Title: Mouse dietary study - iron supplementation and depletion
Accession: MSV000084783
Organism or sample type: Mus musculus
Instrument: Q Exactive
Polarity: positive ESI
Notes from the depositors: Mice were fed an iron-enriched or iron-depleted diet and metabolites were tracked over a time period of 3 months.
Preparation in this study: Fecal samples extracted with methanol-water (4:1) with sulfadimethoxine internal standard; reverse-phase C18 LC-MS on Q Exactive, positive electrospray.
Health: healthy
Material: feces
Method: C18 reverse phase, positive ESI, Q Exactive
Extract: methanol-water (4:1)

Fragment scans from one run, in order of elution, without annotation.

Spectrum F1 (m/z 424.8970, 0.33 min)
strong (>30%): 90.9773 220.9345 288.9221
medium (5-30%): 106.9510 160.9935 221.0257
weak (<5%): 288.9751

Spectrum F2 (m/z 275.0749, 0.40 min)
strong (>30%): 159.0282 275.0741
medium (5-30%): 98.9871 116.9975 177.0298 232.9281
weak (<5%): 250.9393

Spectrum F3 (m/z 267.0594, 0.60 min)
strong (>30%): 267.0597
medium (5-30%): 77.9617 89.0075 93.0143 101.0404 122.0714 135.0173 153.8214 179.8111 208.0584 220.9058 248.9012
weak (<5%): 77.9576 88.0406

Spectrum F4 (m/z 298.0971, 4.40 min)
strong (>30%): 229.0750 247.0856 275.0805
medium (5-30%): 154.1236 155.1266 183.1215 211.0641 213.0804 231.0914 257.0701 293.0904
weak (<5%): 182.1171 232.9284 275.0500

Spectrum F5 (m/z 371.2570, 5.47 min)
strong (>30%): 85.0655 335.2378 353.2482 371.2557
medium (5-30%): 81.0705 93.0704 95.0862 107.0860 119.0859 123.0810 131.0858 133.1012 143.0855 145.1014 147.1170 157.1013 159.1168 173.1329 183.1172 197.1327 209.1335 211.1484 225.1639 235.1484 252.1876 253.1591 270.1981 271.1695

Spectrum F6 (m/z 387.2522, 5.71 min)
strong (>30%): 333.2211 351.2321 369.2434
medium (5-30%): 81.0706 85.0654 93.0705 95.0859 105.0702 107.0859 119.0864 133.1013 135.0806 145.1013 147.1171 153.0910 155.0857 157.1012 171.1158 173.0962 183.1169 197.1332 209.1330 225.1646 227.1438 241.1187 242.1219 243.1376 269.1539

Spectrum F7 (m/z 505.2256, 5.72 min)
strong (>30%): 505.2269
medium (5-30%): 309.1064 362.1668 408.1750
weak (<5%): 93.0703 105.0944 110.0268 129.0335 138.0529 203.9797 237.1470 311.7291

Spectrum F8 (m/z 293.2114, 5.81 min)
strong (>30%): 95.0497 95.0860 151.1119 163.1119 275.2005 293.2105
medium (5-30%): 79.0549 81.0706 83.0862 91.0548 93.0704 105.0704 107.0860 109.1017 111.0808 119.0858 125.0962 131.0856 133.1014 135.1171 137.0965 149.0964 159.1170 161.0961 177.1272 223.1161 223.1335 241.1261

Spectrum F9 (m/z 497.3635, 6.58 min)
strong (>30%): 497.3597
medium (5-30%): 365.2446 379.2595 451.2433 461.3391 479.3482
weak (<5%): 81.0709 93.0704 99.0816 105.0705 133.0311 147.1177 161.1329 237.1607 261.8028 295.9031 331.8895 347.2339 361.2479 461.2592 479.2757

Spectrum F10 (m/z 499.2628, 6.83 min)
strong (>30%): 90.9773 431.2773 453.2591
weak (<5%): 417.2386

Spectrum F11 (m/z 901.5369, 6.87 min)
strong (>30%): 429.2322 447.2425 465.2532 855.5293
medium (5-30%): 91.9194 91.9248 411.2212 873.5400
weak (<5%): 483.2662 504.5092 641.9330

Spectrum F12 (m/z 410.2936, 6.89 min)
strong (>30%): 339.2321 357.2427
medium (5-30%): 269.1903 311.2364 321.2216 410.2901
weak (<5%): 229.1586 254.1357 279.2109 297.2216 375.2536

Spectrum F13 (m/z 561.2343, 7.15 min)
strong (>30%): 431.2774 515.2300
weak (<5%): 469.2217 487.2335

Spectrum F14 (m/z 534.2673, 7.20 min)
strong (>30%): 447.2430 465.2527
medium (5-30%): 362.2329 411.2188 429.2310 483.2642 488.2689 493.2474 511.2556
weak (<5%): 95.0863 480.3426

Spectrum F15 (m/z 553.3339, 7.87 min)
strong (>30%): 553.3323
medium (5-30%): 241.1062 297.1684 335.2208 364.2119 365.2132 535.3227
weak (<5%): 91.9244 105.0703 109.1025 110.0024 119.0868 147.1166 239.8949 279.1585 434.9858

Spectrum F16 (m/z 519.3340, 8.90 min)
strong (>30%): 450.2612 519.3305
medium (5-30%): 414.2403 432.2508 437.2621 449.2578 468.2729 501.3189
weak (<5%): 81.0706 91.0553 91.9217 95.0863 109.1017 124.0066 205.0848 367.2257 413.2387 419.2523 431.2485 432.3066 469.3598 473.2801 483.3110

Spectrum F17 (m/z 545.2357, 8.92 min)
strong (>30%): 499.2351 517.2454
medium (5-30%): 453.2301 471.2419 481.2231
weak (<5%): 449.2584

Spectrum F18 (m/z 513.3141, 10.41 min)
strong (>30%): 341.3054
medium (5-30%): 95.0846 98.9832 155.0107 477.2982
weak (<5%): 81.0691 85.1003 97.1003 109.1000

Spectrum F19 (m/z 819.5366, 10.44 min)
strong (>30%): 819.5468
medium (5-30%): 109.1018 213.1097 431.3139 521.3185 801.5403
weak (<5%): 91.9204 95.0856 150.0299 169.1538 184.0739 358.1554 507.3358 647.7645 783.5291

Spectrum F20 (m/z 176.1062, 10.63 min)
strong (>30%): 134.0716 135.0793 176.1061
medium (5-30%): 82.0533 94.0532 136.0745
weak (<5%): 93.0454 95.0611 108.0689 153.0898

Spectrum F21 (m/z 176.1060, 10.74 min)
strong (>30%): 134.0715 135.0793 176.1060
medium (5-30%): 82.0532 94.0531
weak (<5%): 93.0453 95.0610 108.0687 153.0898

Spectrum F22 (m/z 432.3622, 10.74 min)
strong (>30%): 151.0756 414.3499
medium (5-30%): 150.0679 164.0835 165.0913 191.1070
weak (<5%): 152.0836 205.1226

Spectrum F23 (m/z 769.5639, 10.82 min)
strong (>30%): 769.5606
medium (5-30%): 85.0767 91.9213 317.2089 331.2230
weak (<5%): 81.0706 81.0786 87.0924 95.0861 107.0862 109.1018 121.1019 154.0352 165.1271 254.7357 751.5353

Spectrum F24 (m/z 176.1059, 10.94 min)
strong (>30%): 134.0715 135.0792 176.1058
medium (5-30%): 82.0532 94.0531
weak (<5%): 93.0453 95.0609 108.0686 153.0897

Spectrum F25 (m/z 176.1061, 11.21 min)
strong (>30%): 134.0715 135.0793 176.1059
medium (5-30%): 82.0532 94.0531
weak (<5%): 93.0453 95.0610 108.0687 153.0898

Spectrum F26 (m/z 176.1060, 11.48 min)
strong (>30%): 134.0715 135.0792 176.1058
medium (5-30%): 82.0532 94.0531
weak (<5%): 93.0453 95.0609 108.0686 153.0897

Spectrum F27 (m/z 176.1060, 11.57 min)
strong (>30%): 134.0715 135.0793 176.1059
medium (5-30%): 94.0531
weak (<5%): 82.0532 93.0453 108.0687 153.0898

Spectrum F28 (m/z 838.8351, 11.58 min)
strong (>30%): 90.9772 158.9643 226.9517
medium (5-30%): 294.9393 362.9272 430.9141
weak (<5%): 226.9289 226.9751

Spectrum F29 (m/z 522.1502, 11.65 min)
strong (>30%): 299.0619
medium (5-30%): 91.0579 149.0450 167.0557 239.0948 281.0511 283.0303 344.9766 359.0291 415.0370

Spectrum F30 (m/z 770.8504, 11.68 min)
strong (>30%): 90.9773 158.9644 226.9519
medium (5-30%): 294.9386 362.9267 430.9144
